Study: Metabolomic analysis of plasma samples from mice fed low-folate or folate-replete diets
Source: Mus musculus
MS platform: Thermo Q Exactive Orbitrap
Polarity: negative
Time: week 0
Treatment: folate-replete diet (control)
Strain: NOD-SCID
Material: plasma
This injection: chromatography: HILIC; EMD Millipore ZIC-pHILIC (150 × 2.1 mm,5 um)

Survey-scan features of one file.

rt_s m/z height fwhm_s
1107 485.799 5.1e4 8
1107 368.843 4.3e4 30
1107 904.601 3.6e4 15
1107 798.636 3.6e4 17
1108 115.077 2.8e5 56
1108 139.976 2.2e5 22
1108 125.900 8.2e4 44
1108 434.815 4.7e4 27
1108 814.609 3.9e4 12
1108 493.786 3.7e4 17
1109 326.853 3.8e5 34
1109 342.827 2.8e5 24
1109 488.783 1.5e5 24
1109 504.757 9.0e4 22
1109 570.731 8.5e4 19
1109 238.860 6.3e4 18
1109 676.697 6.1e4 16
1109 74.968 5.9e4 19
1109 610.724 5.0e4 18
1109 474.807 3.3e4 18
1109 602.678 3.2e4 11
1109 572.728 3.1e4 12
1111 448.791 2.3e5 24
1111 154.916 1.8e5 16
1111 222.886 1.6e5 24
1111 198.906 1.4e5 17
1111 554.757 9.8e4 22
1111 586.704 6.2e4 16
1111 344.824 6.0e4 23
1111 384.817 5.2e4 24
1111 292.828 4.5e4 17
1111 400.791 4.5e4 21
1111 692.671 4.5e4 16
1111 216.916 4.4e4 18
1111 440.804 3.9e4 13
1111 172.926 3.7e4 15
1111 97.984 3.5e4 21
1111 304.870 3.1e4 24
1112 276.854 2.5e5 22
1112 278.852 5.9e4 21
1112 520.731 5.8e4 19
1112 450.789 5.4e4 22
1112 466.763 4.6e4 21
1112 501.773 3.9e4 16
1112 360.798 3.9e4 15
1112 320.845 3.2e4 19
1113 236.862 3.3e5 18
1113 358.800 1.2e5 19
1113 506.755 3.7e4 19
1114 382.819 2.2e5 27
1114 464.765 1.5e5 21
1114 480.739 6.9e4 17
1114 414.767 4.0e4 18
1114 154.063 3.4e4 36
1114 626.698 3.3e4 19
1116 398.793 1.2e5 19
1140 156.909 1.4e5 45
1140 278.882 3.0e4 34
1141 94.993 3.1e5 65
1141 160.910 4.6e4 45
1142 238.889 4.3e4 35
1142 114.936 3.4e4 6
1143 143.108 3.3e5 21
1143 158.909 4.3e4 45
1164 125.900 6.1e4 18
1169 143.108 3.0e5 24
1171 114.936 3.7e4 24
1176 125.900 5.7e4 25
1181 114.936 3.3e4 15
